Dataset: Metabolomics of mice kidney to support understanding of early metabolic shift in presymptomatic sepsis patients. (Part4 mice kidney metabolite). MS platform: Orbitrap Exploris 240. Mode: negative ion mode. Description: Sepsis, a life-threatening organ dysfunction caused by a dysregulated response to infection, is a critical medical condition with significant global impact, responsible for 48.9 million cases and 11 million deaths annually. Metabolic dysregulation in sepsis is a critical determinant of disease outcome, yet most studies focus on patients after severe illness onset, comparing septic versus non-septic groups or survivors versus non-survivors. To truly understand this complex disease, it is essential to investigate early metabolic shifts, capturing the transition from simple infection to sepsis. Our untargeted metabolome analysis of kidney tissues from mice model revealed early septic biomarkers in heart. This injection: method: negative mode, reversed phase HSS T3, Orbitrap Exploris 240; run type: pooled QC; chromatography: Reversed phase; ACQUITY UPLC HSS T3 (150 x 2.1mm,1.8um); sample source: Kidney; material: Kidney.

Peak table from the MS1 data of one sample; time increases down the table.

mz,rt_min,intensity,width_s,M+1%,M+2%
602.261,6.10,7.7e4,3,-,-
375.171,6.10,7.5e4,3,-,-
202.108,6.10,6.7e4,3,-,-
318.149,6.10,6.3e4,3,-,-
487.253,6.10,5.8e4,3,-,-
628.848,6.11,3.8e5,3,56,-
354.021,6.11,2.4e5,3,-,-
356.017,6.11,1.6e5,3,-,-
455.069,6.11,1.3e5,3,-,-
465.097,6.11,1.1e5,3,-,-
366.180,6.11,1.0e5,3,-,-
269.067,6.11,9.9e4,3,-,-
684.332,6.11,9.5e4,3,-,-
387.189,6.11,8.1e4,3,-,-
328.073,6.11,6.4e4,3,-,-
364.049,6.12,4.5e5,3,17,34
357.251,6.12,2.0e5,3,-,-
558.236,6.12,1.5e5,3,-,-
329.081,6.12,1.4e5,5,-,-
204.030,6.12,1.2e5,3,-,-
319.052,6.12,1.1e5,5,-,-
355.028,6.12,1.1e5,4,-,-
674.343,6.12,1.0e5,3,-,-
357.025,6.12,7.5e4,5,-,-
406.050,6.13,2.4e5,3,-,-
402.149,6.13,2.1e5,5,14,-
396.022,6.13,1.8e5,2,-,-
320.162,6.13,1.3e5,3,-,-
315.117,6.13,9.0e4,6,-,-
599.316,6.13,8.5e4,3,-,-
329.183,6.13,8.4e4,3,-,-
852.940,6.13,7.0e4,3,-,-
274.120,6.14,2.3e5,3,-,-
408.177,6.14,1.8e5,3,26,-
375.120,6.14,1.3e5,3,-,-
233.103,6.14,1.3e5,5,-,-
491.291,6.14,1.2e5,4,28,-
394.198,6.14,1.1e5,3,-,-
504.232,6.14,9.9e4,3,-,-
158.073,6.14,9.9e4,3,-,-
276.981,6.14,6.8e4,3,-,-
358.198,6.14,6.6e4,3,-,-
614.352,6.14,6.5e4,3,-,-
300.193,6.15,4.5e5,3,-,-
260.104,6.15,4.0e5,3,13,-
116.035,6.15,3.3e5,3,-,-
348.005,6.15,3.3e5,3,-,-
875.420,6.15,3.1e5,3,85,-
555.279,6.15,3.0e5,3,-,-
418.256,6.15,2.7e5,3,-,-
286.177,6.15,1.7e5,3,-,-
350.172,6.15,1.6e5,3,-,-
414.185,6.15,1.4e5,5,-,-
364.188,6.15,1.1e5,3,-,-
472.278,6.15,9.9e4,3,-,-
302.086,6.15,9.8e4,3,-,-
245.114,6.15,8.9e4,3,-,-
394.011,6.15,7.9e4,3,-,-
201.125,6.15,6.4e4,9,-,-
600.319,6.15,6.2e4,3,-,-
841.916,6.15,6.1e4,3,-,-
337.976,6.15,5.9e4,3,-,-
349.013,6.17,2.9e5,3,-,-
642.322,6.17,1.7e5,2,32,-
385.257,6.17,1.6e5,3,-,-
366.215,6.17,1.5e5,3,-,-
485.225,6.17,1.4e5,3,30,-
271.070,6.17,1.4e5,3,-,-
343.148,6.17,1.2e5,5,-,-
378.167,6.17,1.2e5,3,-,-
875.863,6.17,1.1e5,3,101,-
464.165,6.17,1.1e5,3,-,-
338.984,6.17,1.1e5,3,-,-
774.354,6.17,1.0e5,3,83,-
297.143,6.17,1.0e5,5,-,-
832.346,6.17,9.6e4,3,88,-
431.288,6.17,9.0e4,5,-,-
518.320,6.17,8.8e4,3,-,-
394.162,6.17,8.6e4,3,-,-
370.084,6.17,7.4e4,5,-,-
407.144,6.17,7.4e4,3,-,-
398.187,6.17,7.3e4,3,-,-
471.208,6.17,6.6e4,3,-,-
187.061,6.17,6.4e4,3,-,-
417.000,6.17,5.8e4,3,-,-
145.051,6.18,1.9e5,3,-,-
552.782,6.18,1.7e5,3,55,-
248.060,6.18,1.7e5,3,-,-
318.167,6.18,1.6e5,3,-,-
346.209,6.18,1.5e5,3,-,-
324.133,6.18,1.1e5,3,-,-
300.204,6.18,9.9e4,3,-,-
403.183,6.18,9.4e4,3,-,-
509.213,6.19,4.0e5,3,22,35
587.230,6.19,2.0e5,3,-,-
859.407,6.19,1.7e5,3,80,-
536.233,6.19,1.5e5,3,-,-
519.242,6.19,1.1e5,2,-,-
142.051,6.19,9.8e4,3,-,-
432.160,6.19,7.9e4,5,-,-
364.036,6.20,3.8e5,3,33,-
370.002,6.20,2.5e5,3,-,-
117.056,6.20,1.9e5,3,-,-
501.236,6.20,1.8e5,3,-,-
325.005,6.20,1.2e5,3,-,-
359.974,6.20,1.2e5,2,-,-
335.034,6.20,1.2e5,3,-,-
333.107,6.20,1.1e5,3,-,-
359.193,6.20,1.1e5,4,-,-
303.096,6.20,8.7e4,3,-,-
360.981,6.20,7.4e4,3,-,-
391.981,6.20,7.4e4,3,-,-
544.224,6.20,7.0e4,3,-,-
361.971,6.20,6.8e4,3,-,-
371.999,6.20,6.7e4,3,-,-
473.232,6.20,5.7e4,3,-,-
354.007,6.21,3.2e5,3,36,30
274.986,6.21,1.9e5,3,-,-
416.165,6.21,1.8e5,5,-,-
319.984,6.21,1.6e5,3,-,-
389.984,6.21,1.5e5,3,-,-
436.197,6.21,1.5e5,5,27,-
338.149,6.21,1.4e5,5,-,-
514.213,6.21,1.3e5,3,-,-
189.077,6.21,1.2e5,3,-,-
399.188,6.21,1.2e5,3,-,-
254.928,6.21,1.2e5,3,-,-
733.387,6.21,9.6e4,3,69,-
256.925,6.21,8.4e4,3,-,-
389.223,6.21,7.7e4,3,-,-
371.230,6.21,7.7e4,3,-,-
309.955,6.21,7.3e4,3,-,-
197.043,6.21,7.3e4,3,-,-
500.235,6.21,7.1e4,3,-,-
269.984,6.21,6.4e4,3,-,-
691.817,6.22,4.2e5,3,74,-
272.162,6.22,2.4e5,3,-,-
470.226,6.22,1.7e5,3,40,-
392.183,6.22,1.5e5,3,-,-
259.130,6.22,1.3e5,3,-,-
429.160,6.22,1.2e5,5,-,-
360.178,6.22,9.3e4,4,-,-
771.353,6.22,8.1e4,3,-,-
215.002,6.22,7.8e4,3,-,-
316.152,6.22,7.4e4,5,-,-
386.154,6.22,6.8e4,4,-,-
463.216,6.22,6.7e4,4,-,-
158.082,6.23,3.3e5,3,-,-
423.202,6.23,2.9e5,4,16,32
582.362,6.23,2.2e5,3,31,-
308.099,6.23,1.7e5,3,-,-
517.288,6.23,1.5e5,3,-,-
450.221,6.23,1.3e5,3,-,-
388.173,6.23,1.1e5,3,-,-
387.225,6.23,9.7e4,3,-,-
551.197,6.23,9.2e4,3,-,-
656.298,6.23,9.1e4,3,-,-
712.437,6.23,7.5e4,3,-,-
315.167,6.23,7.1e4,4,-,-
322.118,6.24,3.2e5,3,12,30
400.134,6.24,3.2e5,3,-,-
302.172,6.24,2.5e5,3,-,-
402.150,6.24,1.5e5,3,-,-
288.157,6.24,1.5e5,3,-,-
242.049,6.24,1.4e5,3,-,-
324.133,6.24,8.6e4,3,-,-
433.231,6.24,8.6e4,3,-,-
574.304,6.24,7.9e4,3,-,-
450.149,6.24,7.8e4,3,-,-
373.209,6.24,7.6e4,3,-,-
372.133,6.24,6.9e4,3,-,-
322.141,6.25,4.1e5,3,15,-
406.050,6.25,2.6e5,3,-,-
330.167,6.25,2.3e5,5,16,-
396.021,6.25,1.9e5,3,-,-
600.300,6.25,1.5e5,3,-,-
254.115,6.25,1.3e5,3,-,-
375.120,6.25,1.3e5,3,-,-
460.191,6.25,1.2e5,2,-,-
436.134,6.25,9.6e4,3,-,-
349.136,6.25,9.5e4,3,-,-
382.175,6.25,9.3e4,3,-,-
385.993,6.25,8.7e4,3,-,-
446.176,6.25,7.1e4,3,-,-
503.197,6.26,4.4e5,3,-,-
425.181,6.26,4.3e5,3,22,31
389.204,6.26,1.7e5,3,-,-
452.200,6.26,1.6e5,3,-,-
444.196,6.26,1.3e5,3,-,-
366.180,6.26,1.1e5,3,-,-
605.258,6.26,1.1e5,3,-,-
332.183,6.26,7.9e4,3,-,-
315.096,6.26,7.8e4,3,-,-
389.147,6.26,7.8e4,3,-,-
308.138,6.26,7.1e4,4,-,-
364.152,6.26,7.0e4,4,-,-
273.008,6.26,6.6e4,3,-,-
392.031,6.26,6.1e4,3,-,-
759.890,6.28,2.0e5,3,88,-
125.873,6.28,1.8e5,7,-,-
